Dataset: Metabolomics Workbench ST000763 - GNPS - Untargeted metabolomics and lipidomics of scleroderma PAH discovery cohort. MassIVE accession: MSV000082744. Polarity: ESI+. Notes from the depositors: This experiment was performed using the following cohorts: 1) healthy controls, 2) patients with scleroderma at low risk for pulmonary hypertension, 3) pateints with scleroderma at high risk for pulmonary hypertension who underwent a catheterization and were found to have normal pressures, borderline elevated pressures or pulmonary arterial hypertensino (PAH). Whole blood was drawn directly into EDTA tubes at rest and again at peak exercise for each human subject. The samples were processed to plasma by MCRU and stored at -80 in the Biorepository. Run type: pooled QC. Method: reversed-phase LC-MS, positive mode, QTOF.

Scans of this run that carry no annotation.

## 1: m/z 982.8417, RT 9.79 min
> 982.8342 → 1.000
> 900.7096 → 0.605
> 924.7250 → 0.089
> 824.6776 → 0.051
> 965.7467 → 0.041
> 88.1146 → 0.028
> 897.6935 → 0.027
> 965.7178 → 0.027
> 899.6870 → 0.026
> 897.7576 → 0.023
> 636.5021 → 0.019
> 924.6910 → 0.016
> 897.6622 → 0.012
> 100.1121 → 0.011

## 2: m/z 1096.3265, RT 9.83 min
> 1096.3427 → 1.000
> 1036.6461 → 0.056
> 184.0694 → 0.047
> 59.0629 → 0.044

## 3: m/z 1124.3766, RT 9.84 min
> 1124.3783 → 1.000
> 88.1132 → 0.187
> 951.7164 → 0.036
> 88.0797 → 0.011

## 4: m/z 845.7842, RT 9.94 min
> 550.4907 → 1.000
> 572.4748 → 0.622
> 549.4871 → 0.606
> 828.7151 → 0.587
> 574.4904 → 0.536
> 548.4754 → 0.444
> 600.5062 → 0.408
> 546.4606 → 0.313
> 571.4723 → 0.307
> 573.4880 → 0.265
> 547.4724 → 0.249
> 576.5061 → 0.207
> 602.5216 → 0.183
> 545.4567 → 0.178

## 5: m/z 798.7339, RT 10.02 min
> 798.7366 → 1.000
> 524.4671 → 0.142
> 525.4728 → 0.105
> 523.4636 → 0.103
> 580.5275 → 0.082
> 497.4452 → 0.078
> 498.4440 → 0.064
> 581.5229 → 0.055
> 553.4993 → 0.055
> 551.4924 → 0.054
> 496.4502 → 0.051
> 522.4615 → 0.051
> 579.5246 → 0.046
> 552.4961 → 0.043

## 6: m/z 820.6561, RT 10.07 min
> 547.4715 → 1.000
> 523.4716 → 0.979
> 575.5030 → 0.919
> 521.4569 → 0.629
> 549.4891 → 0.512
> 577.5185 → 0.235
> 603.5354 → 0.221
> 803.7127 → 0.083
> 519.4421 → 0.065
> 263.2378 → 0.056
> 818.1106 → 0.032
> 313.2743 → 0.029
> 211.2066 → 0.026
> 239.2377 → 0.025

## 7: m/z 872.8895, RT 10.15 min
> 575.4999 → 1.000
> 855.7390 → 0.940
> 599.4995 → 0.894
> 573.4846 → 0.481
> 601.5137 → 0.465
> 577.5137 → 0.372
> 837.7314 → 0.162
> 263.2364 → 0.112
> 261.2210 → 0.088
> 313.2736 → 0.076
> 869.9822 → 0.059
> 337.2734 → 0.057
> 245.2262 → 0.042
> 577.0723 → 0.042

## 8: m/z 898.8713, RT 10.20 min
> 601.5170 → 1.000
> 881.7577 → 0.937
> 599.5017 → 0.876
> 603.5322 → 0.535
> 625.5184 → 0.313
> 575.5033 → 0.290
> 863.7496 → 0.175
> 597.4885 → 0.094
> 339.2898 → 0.092
> 261.2220 → 0.084
> 263.2374 → 0.072
> 627.5355 → 0.063
> 337.2750 → 0.051
> 895.9174 → 0.049

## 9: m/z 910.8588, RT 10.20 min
> 589.5196 → 1.000
> 892.8478 → 0.505
> 893.7582 → 0.441
> 611.5037 → 0.244
> 577.5162 → 0.240
> 623.5009 → 0.210
> 613.5157 → 0.194
> 637.5164 → 0.166
> 625.5159 → 0.157
> 563.5016 → 0.127
> 591.5355 → 0.116
> 612.6060 → 0.097
> 287.2370 → 0.069
> 601.5200 → 0.061

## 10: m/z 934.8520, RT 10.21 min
> 934.8490 → 1.000
> 916.8476 → 0.296
> 630.6202 → 0.119
> 264.2686 → 0.042
> 614.6205 → 0.036
> 612.6074 → 0.030
> 589.5227 → 0.024
> 613.5192 → 0.020
> 262.2522 → 0.019
> 917.7426 → 0.013
> 917.8597 → 0.012
> 88.1127 → 0.012
> 917.7710 → 0.011
> 637.5141 → 0.010

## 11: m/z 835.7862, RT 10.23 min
> 578.5222 → 1.000
> 562.4911 → 0.663
> 577.5200 → 0.409
> 538.4916 → 0.393
> 536.4747 → 0.365
> 576.5069 → 0.333
> 561.4866 → 0.307
> 537.4878 → 0.203
> 535.4715 → 0.198
> 564.5056 → 0.162
> 575.5043 → 0.128
> 550.4905 → 0.096
> 313.2747 → 0.081
> 563.5052 → 0.073

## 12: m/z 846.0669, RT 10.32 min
> 828.6402 → 1.000
> 828.7986 → 0.500
> 758.5648 → 0.239
> 566.5799 → 0.207
> 548.5801 → 0.203

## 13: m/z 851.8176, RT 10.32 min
> 577.5106 → 1.000
> 578.5137 → 0.924
> 553.5101 → 0.542
> 576.5056 → 0.515
> 552.5048 → 0.439
> 554.5123 → 0.415
> 551.4967 → 0.301
> 579.5267 → 0.162
> 550.4895 → 0.119
> 580.5280 → 0.110
> 575.5080 → 0.100
> 605.5403 → 0.051
> 549.4854 → 0.051
> 606.5450 → 0.050

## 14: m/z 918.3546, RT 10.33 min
> 613.8907 → 1.000
> 918.3505 → 0.854
> 612.8862 → 0.245
> 614.8987 → 0.242
> 615.8924 → 0.017
> 611.9252 → 0.016
> 915.4117 → 0.016

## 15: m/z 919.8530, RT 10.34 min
> 614.8959 → 1.000
> 613.8915 → 0.494
> 919.8448 → 0.375
> 615.9000 → 0.115
> 88.1128 → 0.044
> 612.8835 → 0.031

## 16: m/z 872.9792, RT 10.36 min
> 575.5030 → 1.000
> 599.5009 → 0.702
> 573.4855 → 0.329
> 855.7451 → 0.293
> 577.5167 → 0.247
> 601.5158 → 0.180
> 551.5047 → 0.042
> 603.5367 → 0.028
> 261.2194 → 0.024
> 313.2729 → 0.024
> 837.7383 → 0.023
> 549.4889 → 0.019
> 263.2359 → 0.019
> 743.6381 → 0.018

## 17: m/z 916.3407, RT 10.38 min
> 916.3398 → 1.000
> 611.8792 → 0.642
> 612.8860 → 0.590
> 613.8912 → 0.253
> 610.8740 → 0.073
> 614.8949 → 0.028
> 913.4095 → 0.007

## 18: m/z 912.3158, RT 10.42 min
> 912.3152 → 1.000
> 609.8671 → 0.242
> 607.8508 → 0.237
> 591.5366 → 0.233
> 610.8647 → 0.210
> 608.8570 → 0.207
> 905.7632 → 0.203
> 611.8884 → 0.114
> 894.8489 → 0.108
> 625.5189 → 0.095
> 612.8785 → 0.093
> 895.7759 → 0.047
> 613.5007 → 0.047
> 606.8661 → 0.043

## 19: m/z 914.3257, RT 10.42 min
> 914.3237 → 1.000
> 610.8741 → 0.281
> 895.8729 → 0.274
> 611.8795 → 0.247
> 609.8671 → 0.243
> 612.8856 → 0.138
> 592.5385 → 0.100
> 615.6324 → 0.055
> 591.5408 → 0.040
> 264.2704 → 0.035
> 608.8547 → 0.029
> 593.5466 → 0.029
> 614.5198 → 0.027
> 640.5480 → 0.026

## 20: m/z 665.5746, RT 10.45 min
> 370.3552 → 1.000
> 369.3514 → 0.660
> 368.3395 → 0.053
> 367.3364 → 0.041
> 161.1322 → 0.028
> 147.1161 → 0.025
> 243.2105 → 0.021
> 135.1166 → 0.019
> 175.1460 → 0.016
> 648.5828 → 0.015
> 244.2145 → 0.014
> 259.2411 → 0.014
> 233.2263 → 0.013
> 203.1790 → 0.012

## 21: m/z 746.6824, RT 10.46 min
> 746.6773 → 1.000
> 184.0693 → 0.280
> 100.1142 → 0.250
> 369.3495 → 0.116
> 686.4918 → 0.054
> 74.0986 → 0.050
> 369.3756 → 0.039
> 83.0858 → 0.037
> 370.3609 → 0.013

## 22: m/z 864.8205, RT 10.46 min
> 591.5294 → 1.000
> 565.5127 → 0.962
> 564.5059 → 0.653
> 577.5126 → 0.593
> 590.5233 → 0.527
> 567.5231 → 0.481
> 566.5229 → 0.428
> 579.5250 → 0.419
> 578.5236 → 0.355
> 576.5006 → 0.334
> 563.5003 → 0.299
> 549.4876 → 0.293
> 605.5428 → 0.280
> 593.5464 → 0.262

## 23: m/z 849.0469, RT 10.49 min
> 575.5012 → 1.000
> 551.5018 → 0.452
> 549.4871 → 0.447
> 577.5193 → 0.273
> 603.5323 → 0.095
> 813.7355 → 0.014
> 547.4784 → 0.013
> 239.2325 → 0.013
> 313.2757 → 0.012
> 265.2520 → 0.011
> 846.0833 → 0.011
> 263.2378 → 0.011
> 603.5601 → 0.011

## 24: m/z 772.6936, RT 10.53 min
> 100.1128 → 1.000
> 184.0721 → 0.592
> 343.1841 → 0.286
> 343.2000 → 0.172
> 344.2115 → 0.153
> 369.3463 → 0.119
> 55.0547 → 0.046

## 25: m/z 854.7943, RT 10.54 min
> 854.8001 → 1.000
> 580.5307 → 0.284
> 581.5292 → 0.233
> 554.5151 → 0.190
> 579.5214 → 0.162
> 577.5224 → 0.155
> 555.5143 → 0.134
> 553.5117 → 0.130
> 578.5176 → 0.112
> 551.5005 → 0.103
> 609.5834 → 0.060
> 552.4953 → 0.057
> 524.4647 → 0.037
> 580.4987 → 0.024

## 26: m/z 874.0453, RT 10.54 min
> 600.5129 → 1.000
> 576.5092 → 0.894
> 575.5027 → 0.755
> 856.8405 → 0.486
> 616.6342 → 0.447
> 577.5121 → 0.309
> 576.4858 → 0.278
> 601.5025 → 0.236
> 617.6240 → 0.223
> 758.5847 → 0.212
> 786.5881 → 0.180
> 856.7363 → 0.169
> 602.5240 → 0.158
> 599.5068 → 0.157

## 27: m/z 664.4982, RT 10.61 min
> 369.3523 → 1.000
> 367.3470 → 0.106
> 629.5075 → 0.087
> 647.5823 → 0.079
> 608.4030 → 0.064
> 496.2777 → 0.058
> 243.2093 → 0.040
> 629.5374 → 0.039
> 552.3113 → 0.037
> 116.1474 → 0.028
> 149.1272 → 0.019
> 121.0985 → 0.011
> 439.2086 → 0.011

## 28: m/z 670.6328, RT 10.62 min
> 371.3591 → 1.000
> 670.6323 → 0.769
> 372.3611 → 0.769
> 370.3546 → 0.643
> 373.3641 → 0.282
> 369.3520 → 0.189
> 162.1358 → 0.041
> 148.1207 → 0.028
> 653.6205 → 0.027
> 149.1261 → 0.026
> 204.1830 → 0.025
> 161.1298 → 0.025
> 135.1172 → 0.025
> 189.1615 → 0.020

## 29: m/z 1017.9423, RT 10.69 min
> 1017.9280 → 1.000
> 369.3500 → 0.358
> 957.7493 → 0.037
> 959.8052 → 0.029
> 859.7670 → 0.013
> 647.5711 → 0.013
> 729.6484 → 0.012
> 102.1293 → 0.010
> 635.6548 → 0.009
> 918.9143 → 0.009
> 649.5944 → 0.009
> 1014.6710 → 0.009
> 161.1307 → 0.008
> 883.7804 → 0.008

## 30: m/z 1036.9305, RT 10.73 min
> 1036.9174 → 1.000
> 369.3517 → 0.815
> 1019.8148 → 0.260
> 651.4722 → 0.221
> 668.5334 → 0.217
> 197.0786 → 0.106
> 667.5226 → 0.090
> 1001.8091 → 0.072
> 603.5276 → 0.067
> 666.5100 → 0.065
> 1019.7776 → 0.055
> 100.1142 → 0.053
> 1019.8755 → 0.051
> 665.5148 → 0.050

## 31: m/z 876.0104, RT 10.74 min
> 602.5210 → 1.000
> 576.5054 → 0.723
> 578.5216 → 0.688
> 601.5217 → 0.399
> 575.5026 → 0.394
> 577.5168 → 0.333
> 858.7695 → 0.122
> 604.5508 → 0.063
> 603.5316 → 0.060
> 788.6193 → 0.053
> 580.5503 → 0.036
> 574.4909 → 0.030
> 604.5247 → 0.021

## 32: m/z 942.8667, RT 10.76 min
> 645.5819 → 1.000
> 643.5690 → 0.783
> 601.5211 → 0.629
> 925.8256 → 0.406
> 924.9115 → 0.364
> 599.5054 → 0.244
> 619.5717 → 0.164
> 641.5551 → 0.160
> 629.5472 → 0.117
> 655.5691 → 0.109
> 627.5258 → 0.095
> 593.5547 → 0.085
> 603.5336 → 0.082
> 591.5411 → 0.071

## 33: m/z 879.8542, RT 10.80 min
> 580.5383 → 1.000
> 606.5544 → 0.908
> 578.5232 → 0.864
> 579.5345 → 0.529
> 605.5495 → 0.471
> 577.5189 → 0.445
> 608.5724 → 0.044
> 552.5108 → 0.039
> 862.8045 → 0.038
> 551.5042 → 0.023
> 607.5646 → 0.022

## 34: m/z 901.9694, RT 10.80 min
> 602.5245 → 1.000
> 604.5359 → 0.710
> 601.5190 → 0.550
> 602.6207 → 0.343
> 884.7826 → 0.222
> 603.5397 → 0.220
> 600.5095 → 0.150
> 866.7514 → 0.105
> 884.8743 → 0.064
> 786.6132 → 0.064
> 884.7513 → 0.061
> 628.5434 → 0.051
> 884.8215 → 0.045
> 884.9097 → 0.045

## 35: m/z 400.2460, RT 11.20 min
> 88.1141 → 1.000
> 88.0778 → 0.190
> 341.1759 → 0.063
> 339.9915 → 0.063
> 74.0959 → 0.054
> 383.2253 → 0.045
> 339.9017 → 0.042
> 339.9694 → 0.042
> 74.1003 → 0.029
> 317.1685 → 0.020

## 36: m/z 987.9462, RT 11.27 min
> 688.6321 → 1.000
> 690.6472 → 0.960
> 602.5228 → 0.903
> 601.5187 → 0.598
> 689.6446 → 0.440
> 687.6293 → 0.425
> 970.8860 → 0.241
> 952.8751 → 0.034

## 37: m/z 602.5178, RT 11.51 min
> 602.5174 → 1.000
> 88.1135 → 0.442
> 88.0763 → 0.045
> 537.2676 → 0.034
> 525.2179 → 0.030
> 542.3386 → 0.017
> 520.2821 → 0.017
> 525.1920 → 0.013
> 311.0750 → 0.010

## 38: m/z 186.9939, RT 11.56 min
> 104.9922 → 1.000
> 169.9658 → 0.773
> 186.9959 → 0.661
> 127.9554 → 0.602
> 145.9668 → 0.106
> 145.0982 → 0.106
> 85.9462 → 0.086
> 113.9751 → 0.083
> 109.9471 → 0.054
> 127.0376 → 0.027
> 54.9388 → 0.022
> 113.9372 → 0.021
> 80.9469 → 0.018
> 67.9369 → 0.016

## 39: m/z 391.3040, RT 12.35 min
> 149.0233 → 1.000
> 167.0337 → 0.124
> 279.1594 → 0.072
> 71.0874 → 0.027
> 113.1328 → 0.023
> 261.1487 → 0.021
> 57.0728 → 0.018
> 121.0285 → 0.016

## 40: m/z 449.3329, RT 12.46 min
> 59.0628 → 1.000
> 350.3445 → 0.125
> 366.2115 → 0.085
> 88.1130 → 0.057
> 389.2246 → 0.052
> 366.1795 → 0.051
> 345.2383 → 0.038
> 102.1268 → 0.024
> 127.0932 → 0.023
> 367.1425 → 0.023
> 354.9486 → 0.022
> 84.0814 → 0.022
> 362.2115 → 0.017
> 348.1989 → 0.017

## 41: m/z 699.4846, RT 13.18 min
> 699.4927 → 1.000
> 601.5172 → 0.267
> 579.5341 → 0.200
> 639.1642 → 0.010
> 120.9668 → 0.008
> 429.2343 → 0.006

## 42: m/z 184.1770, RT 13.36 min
> 101.1083 → 1.000
> 84.0828 → 0.303
> 82.9989 → 0.157
> 142.0995 → 0.124
> 59.0624 → 0.115
> 125.1094 → 0.092
> 124.0258 → 0.067
> 165.9646 → 0.064
> 101.0091 → 0.052
> 143.0557 → 0.050
> 100.0572 → 0.044
> 85.0392 → 0.037
> 124.9381 → 0.027
> 124.0765 → 0.027

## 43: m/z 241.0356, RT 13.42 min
> 180.9783 → 1.000
> 98.9755 → 0.120
> 140.0020 → 0.062
> 241.0375 → 0.061
> 223.9761 → 0.047
> 196.9658 → 0.037
> 213.9936 → 0.030
> 121.9646 → 0.026
> 199.1382 → 0.021
> 181.0150 → 0.020
> 82.9460 → 0.018
> 128.0904 → 0.017
> 172.9799 → 0.016
> 158.9966 → 0.015

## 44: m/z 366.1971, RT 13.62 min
> 279.0933 → 1.000
> 88.1131 → 0.503
> 366.2000 → 0.321
> 201.0458 → 0.102
> 223.1073 → 0.034
> 331.9469 → 0.025
> 331.2488 → 0.023
> 263.0188 → 0.021
> 324.1902 → 0.019
> 88.0764 → 0.016
> 283.1812 → 0.013
> 181.0702 → 0.011
> 265.1649 → 0.011
> 314.9315 → 0.010

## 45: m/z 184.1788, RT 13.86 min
> 184.1815 → 1.000
> 101.1078 → 0.437
> 84.0822 → 0.120
> 82.9993 → 0.063
> 59.0629 → 0.055
> 142.0951 → 0.051
> 124.0238 → 0.040
> 165.9646 → 0.035
> 143.0553 → 0.025
> 123.9554 → 0.021
> 125.1073 → 0.018
> 124.0779 → 0.018
> 101.0111 → 0.016
> 142.0521 → 0.012

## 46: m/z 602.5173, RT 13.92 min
> 602.5106 → 1.000
> 88.1131 → 0.324
> 88.0764 → 0.063
> 525.2214 → 0.031
> 537.2622 → 0.014

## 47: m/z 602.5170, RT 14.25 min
> 602.5089 → 1.000
> 88.1127 → 0.377
> 88.0762 → 0.070
> 525.2130 → 0.030
> 555.2693 → 0.009

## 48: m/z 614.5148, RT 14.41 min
> 614.5152 → 1.000
> 100.1128 → 0.217
> 579.3739 → 0.098
> 563.3436 → 0.088
> 281.0158 → 0.069
> 597.4562 → 0.025
> 295.0331 → 0.021
> 579.5321 → 0.021
> 267.0011 → 0.021
> 597.3922 → 0.020
> 549.3373 → 0.016
> 252.9836 → 0.014
> 309.0452 → 0.012
> 521.2645 → 0.012

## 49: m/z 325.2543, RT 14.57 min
> 88.1133 → 1.000
> 264.9877 → 0.202
> 238.1553 → 0.163
> 242.1862 → 0.162
> 223.1068 → 0.154
> 283.1639 → 0.090
> 84.0827 → 0.089
> 196.1458 → 0.073
> 208.1705 → 0.065
> 265.1877 → 0.064
> 308.1667 → 0.059
> 224.1058 → 0.059
> 224.1445 → 0.051
> 242.1461 → 0.048

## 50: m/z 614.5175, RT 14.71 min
> 614.5175 → 1.000
> 100.1127 → 0.208
> 579.3734 → 0.099
> 563.3447 → 0.097
> 281.0153 → 0.078
> 597.3828 → 0.051
> 597.4583 → 0.035
> 549.3286 → 0.031
> 295.0306 → 0.026
> 266.9984 → 0.021
> 252.9803 → 0.019
> 309.0486 → 0.017
> 83.0871 → 0.011
> 535.2659 → 0.010

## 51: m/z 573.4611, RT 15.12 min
> 573.4656 → 1.000
> 59.0633 → 0.192
> 513.2042 → 0.054
> 455.2274 → 0.043
> 513.2434 → 0.031
> 453.1903 → 0.019
> 415.2812 → 0.018
> 261.1143 → 0.015
> 513.1737 → 0.013
> 88.1132 → 0.011
> 453.2315 → 0.010
> 183.1877 → 0.009
> 522.2939 → 0.005

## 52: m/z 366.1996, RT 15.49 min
> 279.0925 → 1.000
> 88.1132 → 0.473
> 366.1993 → 0.372
> 201.0457 → 0.119
> 223.1066 → 0.033
> 331.2448 → 0.024
> 282.1807 → 0.020
> 181.0577 → 0.018
> 263.0194 → 0.016
> 324.1966 → 0.013
> 88.0751 → 0.012
> 331.9468 → 0.011
> 278.2098 → 0.011
> 348.9799 → 0.011

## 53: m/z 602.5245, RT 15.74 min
> 88.1131 → 1.000
> 88.0768 → 0.195
> 537.2500 → 0.054
> 525.2242 → 0.045

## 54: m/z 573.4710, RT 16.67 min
> 573.4643 → 1.000
> 59.0628 → 0.227
> 513.1973 → 0.045
> 453.1834 → 0.037
> 513.2407 → 0.032
> 513.1681 → 0.027
> 455.2228 → 0.020
> 261.1119 → 0.019

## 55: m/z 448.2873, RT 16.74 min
> 448.2815 → 1.000
> 88.1139 → 0.435
> 365.1865 → 0.389
> 365.2253 → 0.274
> 378.9177 → 0.270
> 388.0226 → 0.265
> 327.9538 → 0.193
> 413.2961 → 0.169
> 413.3527 → 0.151
> 149.0210 → 0.130
> 387.9475 → 0.091
> 100.1143 → 0.088
> 343.9290 → 0.086
> 102.1257 → 0.084

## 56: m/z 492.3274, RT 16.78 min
> 102.1280 → 1.000
> 475.2978 → 0.107
> 363.1735 → 0.086
> 492.3201 → 0.080
> 419.2335 → 0.051
> 307.1088 → 0.035
> 100.1129 → 0.034
> 411.0975 → 0.024
> 101.1117 → 0.024
> 251.0457 → 0.021
> 60.0840 → 0.018
> 88.1120 → 0.018
> 391.2891 → 0.014
> 383.0538 → 0.011

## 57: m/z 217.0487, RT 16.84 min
> 98.9761 → 1.000
> 158.0117 → 0.898
> 175.9846 → 0.210
> 217.0470 → 0.169
> 157.0171 → 0.133
> 54.9884 → 0.097
> 156.9346 → 0.078
> 155.0691 → 0.070
> 135.0040 → 0.058
> 115.9626 → 0.052
> 116.1427 → 0.050
> 133.9728 → 0.046
> 97.9935 → 0.044
> 157.9759 → 0.043

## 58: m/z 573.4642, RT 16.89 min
> 573.4687 → 1.000
> 59.0631 → 0.206
> 490.2863 → 0.040
> 453.1742 → 0.039
> 513.1938 → 0.031
> 513.1711 → 0.021
> 415.2709 → 0.019
> 183.1448 → 0.012
> 513.2218 → 0.005
> 495.2146 → 0.005

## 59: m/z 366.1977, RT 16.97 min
> 279.0932 → 1.000
> 88.1130 → 0.458
> 366.1995 → 0.300
> 201.0455 → 0.111
> 331.9501 → 0.038
> 263.0141 → 0.036
> 223.1052 → 0.034
> 324.1925 → 0.033
> 282.1782 → 0.026
> 306.1605 → 0.022
> 283.1689 → 0.021
> 84.0813 → 0.020
> 296.9138 → 0.019
> 102.1274 → 0.018

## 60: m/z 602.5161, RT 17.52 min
> 602.5126 → 1.000
> 88.1130 → 0.401
> 88.0771 → 0.070
> 537.2545 → 0.014
> 542.2351 → 0.012

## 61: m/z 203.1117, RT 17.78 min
> 82.9991 → 1.000
> 143.0552 → 0.844
> 101.0087 → 0.695
> 203.1112 → 0.307
> 143.0189 → 0.209
> 101.9509 → 0.131
> 161.9676 → 0.100
> 98.0963 → 0.060
> 102.0905 → 0.042
> 162.0346 → 0.040
> 161.0917 → 0.035
> 123.0823 → 0.030
> 161.0647 → 0.030
> 102.1285 → 0.026

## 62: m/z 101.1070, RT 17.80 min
> 101.1096 → 1.000
> 59.0629 → 0.306
> 84.0900 → 0.152
> 56.0603 → 0.125
> 55.0575 → 0.076
> 83.0857 → 0.019
> 60.0498 → 0.006

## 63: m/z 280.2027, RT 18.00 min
> 98.9759 → 1.000
> 280.2000 → 0.789
> 202.0495 → 0.503
> 159.0326 → 0.392
> 160.0368 → 0.391
> 158.9955 → 0.359
> 159.9992 → 0.289
> 220.0570 → 0.259
> 238.1553 → 0.251
> 150.0260 → 0.250
> 149.0222 → 0.239
> 99.9782 → 0.217
> 201.0463 → 0.188
> 196.1075 → 0.177

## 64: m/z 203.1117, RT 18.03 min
> 82.9988 → 1.000
> 143.0549 → 0.952
> 101.0089 → 0.789
> 203.1124 → 0.438
> 143.0173 → 0.240
> 173.1080 → 0.071
> 101.9523 → 0.059
> 162.0349 → 0.054
> 125.0235 → 0.054
> 128.9518 → 0.048
> 162.0044 → 0.047
> 101.9721 → 0.045
> 111.0048 → 0.045
> 186.1088 → 0.042

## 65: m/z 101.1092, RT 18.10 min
> 101.1101 → 1.000
> 59.0632 → 0.287
> 84.0900 → 0.230
> 56.0606 → 0.196
> 55.0579 → 0.088
> 60.0472 → 0.019
> 83.0920 → 0.016
> 54.0445 → 0.007
> 83.0007 → 0.006

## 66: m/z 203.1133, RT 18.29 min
> 82.9987 → 1.000
> 143.0548 → 0.755
> 101.0092 → 0.666
> 203.1131 → 0.259
> 143.0178 → 0.221
> 101.9510 → 0.064
> 186.0764 → 0.059
> 161.0595 → 0.055
> 102.9609 → 0.038
> 111.0039 → 0.036
> 185.0785 → 0.030
> 161.0988 → 0.028
> 188.0814 → 0.026
> 98.9780 → 0.022

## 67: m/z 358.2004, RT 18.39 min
> 256.9633 → 1.000
> 341.0948 → 0.832
> 358.2025 → 0.135
> 297.9902 → 0.069
> 98.9759 → 0.051
> 167.0853 → 0.039
> 313.1511 → 0.038
> 149.0246 → 0.025
> 214.9562 → 0.024
> 274.9826 → 0.024
> 165.0668 → 0.024
> 152.0611 → 0.023
> 317.0190 → 0.023
> 323.1749 → 0.021

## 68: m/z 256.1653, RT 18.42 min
> 239.1375 → 1.000
> 256.1691 → 0.657
> 163.0747 → 0.620
> 105.0335 → 0.240
> 154.9764 → 0.183
> 214.1574 → 0.179
> 127.0860 → 0.126
> 84.0827 → 0.115
> 113.9499 → 0.108
> 155.0809 → 0.081
> 85.0389 → 0.079
> 101.1055 → 0.069
> 133.0883 → 0.057
> 215.1783 → 0.056

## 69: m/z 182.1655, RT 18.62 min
> 182.1638 → 1.000
> 98.9757 → 0.249
> 99.0952 → 0.200
> 139.9993 → 0.119
> 141.0056 → 0.089
> 99.9768 → 0.050
> 98.9900 → 0.050
> 59.0642 → 0.039

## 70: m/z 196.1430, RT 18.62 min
> 154.9781 → 1.000
> 113.9495 → 0.746
> 154.0983 → 0.373
> 112.0534 → 0.230
> 69.9639 → 0.164
> 71.9449 → 0.117
> 108.0434 → 0.109
> 179.0902 → 0.104
> 155.0054 → 0.072
> 179.1087 → 0.062
> 137.0771 → 0.055
> 95.0225 → 0.034
> 91.0512 → 0.033
> 179.1271 → 0.031

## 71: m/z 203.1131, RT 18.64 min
> 82.9993 → 1.000
> 101.0087 → 0.878
> 143.0557 → 0.705
> 203.1122 → 0.314
> 143.0194 → 0.222
> 162.0082 → 0.133
> 101.9527 → 0.067
> 186.1172 → 0.057
> 142.0301 → 0.050
> 115.0562 → 0.022
> 58.0662 → 0.016
> 135.1038 → 0.012
> 133.0999 → 0.012
> 98.1080 → 0.010
